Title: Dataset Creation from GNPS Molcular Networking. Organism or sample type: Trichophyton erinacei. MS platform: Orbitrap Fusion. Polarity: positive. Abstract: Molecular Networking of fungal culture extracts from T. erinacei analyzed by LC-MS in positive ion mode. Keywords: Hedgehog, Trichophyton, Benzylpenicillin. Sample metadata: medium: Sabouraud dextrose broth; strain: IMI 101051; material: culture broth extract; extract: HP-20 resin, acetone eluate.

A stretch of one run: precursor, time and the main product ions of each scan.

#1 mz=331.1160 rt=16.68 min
213.091		1.00
239.059		0.21
241.149		0.86
257.015		0.27
259.147		0.21
267.185		0.37
271.014		0.45
277.000		0.16
283.148		0.31
284.122		0.20
285.105		0.45
295.053		0.59
302.197		0.19
313.059		0.36

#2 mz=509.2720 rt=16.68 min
307.236		0.07
349.156		0.06
419.278		0.06
437.244		0.13
455.319		0.31
463.284		0.07
472.567		0.07
473.317		0.88
480.268		0.06
481.251		0.11
482.139		0.06
490.241		0.19
491.327		1.00
492.304		0.07

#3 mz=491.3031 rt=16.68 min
221.069		0.03
307.161		0.03
331.244		0.05
359.144		0.21
360.149		0.10
419.245		0.06
437.261		0.16
437.861		0.04
455.337		0.56
456.155		0.02
462.281		0.04
472.339		0.09
473.358		1.00
474.140		0.04

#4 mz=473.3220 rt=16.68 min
193.196		0.03
289.181		0.02
297.215		0.02
307.147		0.03
315.204		0.03
331.341		0.03
333.367		0.04
369.235		0.07
419.276		0.07
437.276		0.42
438.245		0.08
454.417		0.05
455.329		1.00
456.291		0.16

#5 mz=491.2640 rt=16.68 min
362.125		0.05
380.179		0.08
392.159		0.04
394.188		0.05
419.293		0.06
437.306		0.15
446.176		0.06
454.320		0.04
455.297		0.45
462.211		0.07
463.190		0.07
472.207		0.17
473.306		1.00
474.115		0.24

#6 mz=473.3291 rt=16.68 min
201.220		0.05
217.143		0.06
331.114		0.04
362.030		0.06
369.283		0.04
392.142		0.09
394.153		0.06
419.369		0.08
420.363		0.03
437.317		0.29
438.353		0.09
454.260		0.09
455.352		1.00
456.228		0.19

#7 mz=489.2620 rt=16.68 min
358.175		0.08
376.109		0.12
416.220		0.10
417.250		0.07
429.119		0.05
435.427		0.08
443.170		0.10
444.176		0.10
446.252		0.05
453.344		0.42
461.230		0.24
462.149		0.15
471.300		1.00
472.265		0.31

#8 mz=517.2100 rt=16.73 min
225.080		0.14
269.081		0.26
325.128		0.26
343.089		1.00
401.234		0.21
441.144		0.19
443.151		0.14
459.263		0.60
471.073		0.12
472.127		0.15
489.169		0.23
498.237		0.38
499.206		0.91
500.150		0.27

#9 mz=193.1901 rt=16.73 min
59.034		0.03
68.979		0.05
73.019		0.05
81.036		0.07
83.027		0.06
85.112		0.15
87.026		0.09
99.093		0.42
101.087		0.02
117.089		0.48
145.103		0.44
157.092		0.36
175.094		1.00

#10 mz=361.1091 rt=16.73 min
132.090		0.04
150.052		0.10
224.067		0.10
225.100		0.57
243.082		0.07
269.026		1.00
269.780		0.04
287.092		0.88
305.020		0.03
317.140		0.21
343.115		0.14

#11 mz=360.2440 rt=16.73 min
253.117		0.06
299.249		0.06
300.106		0.06
302.241		0.26
303.181		0.07
314.112		0.10
315.174		0.07
330.264		0.14
331.198		0.07
332.263		0.58
333.235		0.21
341.262		0.06
342.238		1.00
343.187		0.37

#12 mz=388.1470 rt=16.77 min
247.069		1.00
248.032		0.22
275.081		0.18
276.061		0.03
291.072		0.07
344.098		0.07
360.145		0.08
361.150		0.02

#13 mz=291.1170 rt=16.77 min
263.063		1.00
264.002		0.12
281.065		0.25
282.027		0.04

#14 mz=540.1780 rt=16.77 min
398.247		0.24
415.243		0.18
426.162		0.23
439.108		0.21
440.202		0.16
443.202		0.36
483.142		0.23
484.156		0.17
495.089		0.20
503.678		0.26
511.187		0.25
512.267		0.92
521.334		0.54
522.200		1.00

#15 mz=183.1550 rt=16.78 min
70.058		0.06
127.118		0.14
138.154		0.95
139.158		0.04
155.154		1.00
156.127		0.07

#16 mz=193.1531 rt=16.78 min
70.056		0.19
81.020		0.08
105.056		0.36
107.103		0.26
119.125		0.11
133.045		0.16
138.036		0.07
147.081		0.08
151.098		0.05
152.059		0.17
164.061		0.11
165.143		0.23
166.132		0.38
175.169		1.00

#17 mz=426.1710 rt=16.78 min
309.091		0.38
310.045		0.06
327.070		0.13
328.020		0.04
332.124		0.05
362.140		0.06
378.152		1.00
379.101		0.30
380.107		0.50
381.080		0.13
398.169		0.05
407.289		0.09
408.106		0.49
409.119		0.14

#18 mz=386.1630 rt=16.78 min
144.108		0.19
145.103		0.09
227.091		0.08
254.124		0.49
255.105		0.74
256.209		0.10
257.060		0.08
268.074		0.12
269.111		0.17
271.180		0.49
272.127		1.00
273.115		0.17
312.066		0.06
369.233		0.14

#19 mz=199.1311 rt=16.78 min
130.055		0.74
131.096		0.33
142.120		0.10
143.151		0.12
144.190		0.11
156.053		0.37
157.028		0.32
169.034		0.55
170.075		0.56
171.135		0.24
181.967		0.10
183.159		1.00
184.024		0.87
184.925		0.10

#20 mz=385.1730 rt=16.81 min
144.091		0.18
226.115		0.07
242.064		0.13
254.063		0.84
255.033		0.13
256.072		0.08
268.140		0.18
269.036		0.07
271.142		1.00
272.116		0.21
273.116		0.05
311.129		0.05
367.133		0.06
368.149		0.06

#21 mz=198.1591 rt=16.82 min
130.050		0.67
130.958		0.07
142.080		0.09
144.024		0.07
156.073		0.29
157.037		0.18
168.117		0.21
169.137		0.53
170.090		0.20
171.073		0.05
181.133		0.09
182.102		0.11
183.124		1.00
184.129		0.18

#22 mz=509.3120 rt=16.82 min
307.269		0.07
325.234		0.06
349.204		0.03
437.273		0.12
454.487		0.02
455.299		0.40
464.112		0.04
473.328		0.89
480.403		0.03
481.210		0.07
482.192		0.05
490.361		0.15
491.335		1.00
492.258		0.06

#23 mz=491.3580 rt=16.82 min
223.251		0.02
307.181		0.04
331.274		0.04
349.262		0.02
359.169		0.03
387.261		0.02
419.439		0.04
437.329		0.11
455.329		0.45
473.345		1.00
474.367		0.03

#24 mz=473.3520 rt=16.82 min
193.131		0.02
201.103		0.02
223.225		0.03
297.154		0.03
331.274		0.02
369.250		0.04
387.260		0.06
388.217		0.02
419.339		0.05
437.291		0.31
438.301		0.07
454.676		0.05
455.350		1.00
456.301		0.20

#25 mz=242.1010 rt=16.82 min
118.088		0.05
130.095		0.20
169.080		0.29
170.078		0.03
182.092		0.03
185.073		0.07
186.093		0.23
187.140		0.03
197.118		0.09
199.141		0.10
213.147		0.06
214.099		1.00
215.115		0.10
225.037		0.08

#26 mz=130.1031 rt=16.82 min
84.055		1.00
114.067		0.40
115.186		0.34

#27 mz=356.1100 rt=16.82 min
170.049		1.00
171.044		0.12
187.051		0.40
225.083		0.16
292.174		0.12
299.057		0.12
309.103		0.30
310.311		0.21
312.131		0.18
327.200		0.24
328.116		0.80
329.029		0.27
337.268		0.56
338.139		0.30

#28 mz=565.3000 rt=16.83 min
395.202		0.06
451.402		0.04
452.220		1.00
453.218		0.14
463.282		0.03
520.303		0.03
537.278		0.66
538.266		0.06

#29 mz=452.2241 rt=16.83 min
267.179		0.07
367.147		0.22
368.234		0.06
394.396		0.04
395.190		0.87
396.207		0.13
424.260		1.00
425.242		0.25
434.246		0.11

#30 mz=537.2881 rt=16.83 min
395.264		0.05
435.205		0.02
452.193		1.00
453.143		0.09
463.265		0.12
520.228		0.12
521.164		0.03

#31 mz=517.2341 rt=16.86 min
269.014		0.18
325.122		0.40
343.127		1.00
343.972		0.25
443.146		0.24
459.192		0.44
471.267		0.22
472.164		0.22
488.146		0.29
489.160		0.22
490.221		0.20
498.290		0.35
499.305		0.56
500.234		0.34

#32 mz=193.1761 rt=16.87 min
69.075		0.06
73.071		0.04
81.044		0.15
82.998		0.04
85.066		0.22
87.093		0.12
99.123		0.44
115.131		0.04
117.080		0.63
145.104		0.66
157.108		0.53
175.065		1.00

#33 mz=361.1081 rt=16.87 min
150.059		0.09
225.056		0.65
243.045		0.13
269.021		0.82
269.885		0.02
287.088		1.00
287.845		0.03
299.357		0.03
305.131		0.08
317.092		0.26
317.989		0.03
343.113		0.12
344.050		0.02
345.355		0.02

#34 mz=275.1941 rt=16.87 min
159.139		0.19
169.133		0.16
175.061		0.12
191.155		0.13
201.138		0.18
219.160		0.16
220.113		0.12
229.123		0.30
231.095		0.20
232.761		0.12
247.052		0.87
248.087		0.64
257.142		1.00
258.109		0.33

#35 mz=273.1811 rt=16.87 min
159.056		0.19
171.066		0.18
175.171		0.21
187.150		0.17
203.101		0.49
215.215		0.46
217.044		0.23
231.049		0.40
237.196		0.27
240.843		0.26
245.132		0.56
246.183		0.71
255.239		1.00
255.957		0.28

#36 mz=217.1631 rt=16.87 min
131.116		0.06
133.105		0.06
143.122		0.07
145.145		0.60
147.124		0.91
157.098		0.15
159.073		1.00
161.109		0.10
171.144		0.05
173.168		0.17
175.120		0.40
189.218		0.24
199.183		0.86
200.118		0.05

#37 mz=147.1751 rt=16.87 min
91.062		0.11
105.048		1.00
106.055		0.09
119.134		0.85
120.129		0.09

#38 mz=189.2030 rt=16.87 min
81.037		0.11
95.061		0.17
105.050		0.14
107.086		0.10
109.096		0.06
119.072		0.60
120.077		0.02
133.090		1.00
134.091		0.07
147.114		0.96
148.056		0.10
161.125		0.55
162.046		0.07
171.110		0.02

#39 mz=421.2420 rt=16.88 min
239.193		0.15
253.145		0.13
261.294		0.14
273.164		0.18
281.226		0.14
306.018		0.21
331.188		0.19
335.177		0.27
375.255		0.15
377.240		0.25
393.213		0.41
402.218		0.27
403.224		1.00
404.096		0.15

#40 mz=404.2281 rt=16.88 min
246.241		0.02
260.058		0.02
270.042		0.03
272.180		0.08
290.092		0.05
316.212		0.05
340.252		0.07
342.243		0.08
358.215		1.00
359.299		0.24
368.144		0.05
385.284		0.04
386.141		0.18
387.166		0.07

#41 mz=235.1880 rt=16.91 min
109.134		0.22
125.138		0.03
145.053		0.05
147.114		0.28
159.099		0.03
165.148		0.04
175.133		0.05
189.197		0.05
193.161		0.07
199.231		0.04
207.096		0.04
208.099		0.02
217.141		1.00
218.010		0.07

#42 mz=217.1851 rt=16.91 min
121.082		0.04
131.078		0.10
145.053		0.86
146.061		0.06
147.088		1.00
148.121		0.04
159.031		0.94
159.950		0.10
161.011		0.06
175.095		0.51
189.203		0.09
191.048		0.04
199.134		0.35
200.058		0.04

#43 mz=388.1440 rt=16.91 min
247.112		1.00
248.047		0.21
275.079		0.16
275.992		0.04
291.125		0.07
344.130		0.07
345.062		0.03
352.312		0.03
359.221		0.05
360.135		0.14
361.139		0.05
369.182		0.08
370.263		0.04
371.118		0.02

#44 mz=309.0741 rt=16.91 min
281.181		0.03
291.091		1.00
292.010		0.30

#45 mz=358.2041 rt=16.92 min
132.165		0.10
144.002		0.08
160.016		0.08
170.072		0.12
198.126		0.12
200.099		0.14
218.144		0.18
246.109		0.11
300.200		1.00
301.100		0.35
301.985		0.13
330.225		0.18
340.265		0.20
341.083		0.10

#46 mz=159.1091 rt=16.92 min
66.965		0.03
105.041		0.11
117.114		0.31
118.106		0.03
119.099		0.03
131.016		1.00
132.062		0.10
142.011		0.05
143.155		0.05
144.080		0.24
145.183		0.04

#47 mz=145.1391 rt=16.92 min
67.009		0.02
91.121		0.21
103.057		0.06
105.054		0.41
106.025		0.05
115.111		0.08
117.095		1.00
118.084		0.17
128.094		0.10
129.017		0.43
130.045		0.38

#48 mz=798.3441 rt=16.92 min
498.212		0.16
515.262		0.19
628.292		0.98
629.256		0.33
640.338		0.15
656.215		0.26
673.267		0.19
685.281		1.00
686.248		0.35
699.244		0.13
713.258		0.50
714.264		0.16
780.340		0.33
781.323		0.15

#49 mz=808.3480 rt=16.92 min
498.202		0.62
656.242		0.65
657.238		0.24
668.314		0.21
695.247		0.45
723.266		0.20
752.242		0.28
764.372		0.20
780.390		1.00
781.325		0.66
784.924		0.21
789.351		0.22
790.420		0.86
791.274		0.33

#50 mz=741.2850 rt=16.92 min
458.244		0.10
515.196		0.17
525.220		0.38
573.202		0.11
628.244		0.37
629.268		0.18
666.167		0.10
684.237		0.34
685.234		0.15
695.292		0.14
713.241		0.59
714.236		0.26
723.320		1.00
724.239		0.32

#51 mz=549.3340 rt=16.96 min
291.159		0.04
347.227		0.16
348.176		0.03
365.253		1.00
366.232		0.19
435.272		0.02
461.309		0.04
504.225		0.02
513.258		0.03
520.163		0.02
521.248		0.03
530.283		0.08
531.308		0.70
532.318		0.28

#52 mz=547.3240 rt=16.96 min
365.161		0.38
366.111		0.10
404.053		0.11
417.346		0.13
434.357		0.11
435.374		0.16
477.188		0.25
502.155		0.13
511.155		0.10
519.145		0.11
520.283		0.13
529.230		1.00
530.246		0.76
531.301		0.48

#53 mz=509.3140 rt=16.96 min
289.160		0.03
307.227		0.08
325.196		0.05
331.250		0.03
437.336		0.10
455.301		0.33
456.095		0.02
472.564		0.04
473.348		1.00
474.306		0.03
480.204		0.02
490.159		0.06
491.291		0.83
492.203		0.05

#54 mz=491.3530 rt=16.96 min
289.195		0.04
307.248		0.10
331.227		0.02
419.275		0.05
437.338		0.20
455.331		0.46
456.253		0.03
473.341		1.00
474.312		0.04

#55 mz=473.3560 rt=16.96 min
201.177		0.03
223.165		0.03
289.243		0.04
307.262		0.03
313.193		0.02
331.277		0.04
333.220		0.04
369.242		0.03
387.247		0.03
419.316		0.08
437.296		0.42
438.354		0.08
455.272		1.00
456.343		0.17

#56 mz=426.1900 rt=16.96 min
261.096		0.04
309.097		0.21
310.152		0.05
327.112		0.09
332.181		0.05
362.217		0.02
378.140		1.00
379.125		0.25
380.138		0.33
381.123		0.08
382.058		0.03
407.365		0.05
408.124		0.40
409.141		0.15

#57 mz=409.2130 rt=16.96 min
263.077		0.14
283.235		0.10
291.037		0.53
309.118		0.15
323.312		0.11
362.107		0.35
363.142		0.29
378.109		1.00
379.133		0.41
380.216		0.15
381.229		0.13
390.238		0.15
391.265		0.70
392.047		0.16

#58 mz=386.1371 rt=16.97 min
144.051		0.22
254.050		0.50
255.116		0.61
256.938		0.15
269.051		0.26
271.085		0.60
272.073		1.00
272.995		0.16
274.277		0.12
341.153		0.25
356.989		0.13
367.218		0.13
368.121		0.20
369.130		0.12

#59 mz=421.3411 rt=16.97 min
211.101		0.16
281.237		0.35
291.087		0.18
321.277		0.16
335.253		0.35
336.271		0.20
339.204		0.21
365.205		0.19
375.237		0.18
379.293		0.18
393.161		0.29
394.231		0.29
403.331		1.00
404.215		0.61

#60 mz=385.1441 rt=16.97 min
144.036		0.20
144.971		0.06
226.159		0.10
242.095		0.10
243.020		0.05
254.096		0.95
255.069		0.13
256.068		0.08
268.043		0.18
271.167		1.00
272.102		0.28
311.014		0.07
328.210		0.05
368.248		0.13

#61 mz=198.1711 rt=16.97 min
130.045		0.67
131.008		0.17
141.174		0.06
143.063		0.12
156.021		0.40
157.078		0.51
168.061		0.15
169.082		0.66
170.098		0.35
181.010		0.13
182.071		0.05
183.168		1.00
184.048		0.08
189.105		0.05

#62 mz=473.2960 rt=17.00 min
289.192		0.03
331.283		0.03
333.192		0.04
369.234		0.04
387.285		0.04
419.395		0.09
426.118		0.04
428.159		0.05
437.313		0.36
438.337		0.07
444.951		0.06
454.317		0.12
455.314		1.00
456.313		0.17

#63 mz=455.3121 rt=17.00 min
201.167		0.08
227.105		0.04
279.219		0.04
297.202		0.06
315.225		0.07
329.236		0.04
339.238		0.05
367.282		0.04
369.242		0.18
419.365		0.26
420.118		0.06
436.226		0.14
437.367		1.00
438.271		0.15

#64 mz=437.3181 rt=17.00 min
159.095		0.07
199.179		0.09
201.150		0.23
265.134		0.06
277.217		0.07
333.340		0.08
347.238		0.06
351.307		0.31
391.319		0.06
401.402		0.08
409.117		0.08
418.176		0.09
419.297		1.00
420.270		0.24

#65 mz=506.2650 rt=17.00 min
171.074		0.04
261.133		0.10
290.140		0.02
318.107		0.41
319.141		0.07
336.171		0.06
403.225		0.54
404.246		0.12
431.165		1.00
432.202		0.20
488.161		0.04

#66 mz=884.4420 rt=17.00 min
601.275		0.11
669.410		0.08
686.332		0.07
696.391		0.07
714.374		0.24
715.275		0.06
753.415		0.14
771.331		0.33
772.400		0.08
782.546		0.09
856.432		0.86
857.473		0.22
866.393		1.00
867.450		0.26

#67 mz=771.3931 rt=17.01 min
488.234		0.04
556.380		0.03
601.412		0.08
602.333		0.06
640.271		0.06
658.269		0.17
659.219		0.05
669.283		0.07
726.329		0.07
743.386		0.59
744.428		0.29
752.494		0.04
753.378		1.00
754.325		0.32

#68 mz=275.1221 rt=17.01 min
145.051		0.11
163.090		0.12
187.161		0.11
215.228		0.11
229.168		0.17
232.183		0.11
239.189		0.23
246.111		0.30
247.118		1.00
248.051		0.45
256.255		0.19
257.175		0.75
258.077		0.20
265.145		0.10

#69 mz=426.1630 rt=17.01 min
261.046		0.03
281.104		0.02
309.098		0.22
310.072		0.05
327.083		0.08
328.077		0.02
332.121		0.05
378.120		1.00
379.120		0.25
380.153		0.36
381.153		0.09
407.308		0.02
408.125		0.42
409.066		0.12

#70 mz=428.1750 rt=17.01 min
309.096		0.05
310.111		0.16
311.027		0.04
328.129		0.08
333.125		0.05
340.990		0.06
378.084		0.06
379.156		1.00
380.136		0.21
381.144		0.36
382.120		0.09
383.106		0.05
409.162		0.58
410.162		0.17

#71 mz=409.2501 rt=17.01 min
263.115		0.07
291.062		0.56
292.170		0.19
309.058		0.24
332.239		0.12
333.172		0.08
362.113		0.28
363.119		0.24
378.145		1.00
379.097		0.48
380.132		0.16
381.073		0.09
391.191		0.41
392.112		0.07

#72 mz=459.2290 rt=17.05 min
227.138		0.07
267.160		0.13
285.217		0.04
295.166		0.06
340.168		0.07
345.141		0.04
346.094		0.03
362.190		0.05
374.134		1.00
375.147		0.18
414.188		0.02
441.272		0.03
442.247		0.08
443.170		0.02

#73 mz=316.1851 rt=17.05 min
91.068		0.06
103.115		0.16
131.110		0.14
167.160		0.25
168.092		0.72
169.134		0.24
180.106		0.26
181.123		0.16
225.079		0.24
270.125		1.00
271.110		0.26
288.133		0.26
289.107		0.07
298.155		0.13

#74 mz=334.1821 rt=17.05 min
131.090		0.03
156.049		0.03
168.092		0.07
169.115		0.02
185.096		0.05
186.027		0.03
260.145		0.08
270.151		0.09
271.128		0.03
288.144		1.00
289.097		0.24
306.107		0.09
316.113		0.24
317.085		0.07

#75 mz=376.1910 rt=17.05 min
304.129		0.05
312.136		0.08
316.077		0.08
330.119		0.73
331.097		0.25
332.092		0.15
333.148		0.08
346.165		0.20
347.170		0.13
348.157		0.14
349.109		0.08
357.118		0.11
358.120		1.00
359.106		0.28

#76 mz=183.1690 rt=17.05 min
70.095		0.04
127.128		0.11
138.116		0.98
139.185		0.08
155.147		1.00
156.121		0.09

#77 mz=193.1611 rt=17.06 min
70.046		0.22
105.042		0.40
107.086		0.24
119.098		0.10
133.135		0.18
138.118		0.12
147.065		0.08
150.100		0.09
151.134		0.07
152.077		0.09
164.156		0.10
165.062		0.24
166.051		0.42
175.183		1.00

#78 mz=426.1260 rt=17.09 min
261.046		0.04
309.086		0.22
309.988		0.06
327.099		0.10
328.061		0.02
332.130		0.06
362.119		0.02
378.160		1.00
379.176		0.27
380.173		0.35
381.149		0.09
407.382		0.02
408.124		0.49
409.144		0.10

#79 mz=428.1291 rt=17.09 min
262.088		0.04
309.130		0.06
310.114		0.14
328.155		0.10
333.125		0.05
340.997		0.06
363.181		0.02
378.132		0.06
379.143		1.00
380.122		0.17
381.157		0.30
382.173		0.06
409.169		0.45
410.126		0.08

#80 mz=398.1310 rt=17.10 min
207.114		0.04
275.986		0.04
295.027		0.04
308.087		0.04
312.869		0.04
326.154		1.00
327.005		0.05
338.139		0.05
351.086		0.04
355.436		0.04
378.129		0.04
379.345		0.14
380.180		1.00
380.966		0.26

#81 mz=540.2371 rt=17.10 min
252.073		0.07
280.143		0.18
330.133		0.09
415.192		0.22
416.145		0.05
427.176		0.07
443.202		0.26
444.153		0.06
495.208		0.04
496.335		0.06
512.285		1.00
513.275		0.30
522.234		0.22
523.226		0.07

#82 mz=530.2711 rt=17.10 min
227.062		0.09
267.209		0.20
295.139		0.13
298.131		0.21
366.173		0.20
411.174		0.13
416.280		0.09
417.150		0.44
418.170		0.11
445.152		0.85
446.128		0.23
512.231		0.07
513.197		1.00
514.264		0.42

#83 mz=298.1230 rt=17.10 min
98.041		0.04
197.207		0.03
201.118		0.11
209.063		0.05
227.097		1.00
268.943		0.03
270.077		0.09
280.134		0.15
294.075		0.03
295.242		0.03

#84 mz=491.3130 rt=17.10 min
307.213		0.03
376.196		0.02
419.297		0.02
437.311		0.12
446.128		0.02
455.315		0.34
463.229		0.04
473.286		1.00
474.177		0.13

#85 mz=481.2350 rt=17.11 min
221.197		0.11
250.159		0.32
275.062		0.11
301.203		0.28
334.107		0.23
339.175		0.74
340.098		0.16
390.228		0.27
396.196		0.17
397.243		0.11
398.144		0.31
437.213		0.26
463.171		1.00
464.166		0.32

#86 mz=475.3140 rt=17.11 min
143.105		0.02
353.334		0.03
421.288		0.08
438.360		0.08
439.326		0.47
440.318		0.03
456.356		0.23
457.320		1.00
458.330		0.03

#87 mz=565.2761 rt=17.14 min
381.224		0.05
452.208		0.04
511.331		0.05
519.081		0.05
520.127		0.04
522.278		0.02
529.304		0.21
530.258		0.08
536.189		0.06
537.202		0.07
538.206		0.05
546.284		0.11
547.294		1.00
548.311		0.39

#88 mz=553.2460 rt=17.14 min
326.150		0.39
327.152		0.50
397.143		0.17
398.144		0.45
440.262		0.22
451.098		0.19
468.182		0.27
470.147		0.33
482.166		0.31
492.085		0.17
509.174		0.32
534.276		0.22
535.237		1.00
536.281		0.26

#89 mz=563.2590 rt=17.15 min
391.135		0.07
451.204		0.13
473.293		0.07
517.187		0.14
518.161		0.15
519.424		0.09
520.145		0.09
527.228		0.09
535.261		0.48
536.193		0.30
537.563		0.07
545.269		1.00
546.325		0.54
547.231		0.13

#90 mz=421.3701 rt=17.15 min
201.163		0.13
213.182		0.12
253.209		0.16
267.217		0.14
279.312		0.11
281.225		0.24
295.223		0.14
335.281		0.38
336.279		0.11
365.300		0.14
379.264		0.12
393.219		0.14
403.287		1.00
404.284		0.33

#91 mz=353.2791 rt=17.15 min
157.094		0.20
187.153		0.25
199.073		0.35
211.045		0.16
213.208		0.41
227.173		0.12
265.038		0.16
267.174		0.71
268.108		0.14
279.101		0.17
297.214		0.16
325.105		0.13
335.260		1.00
336.316		0.14
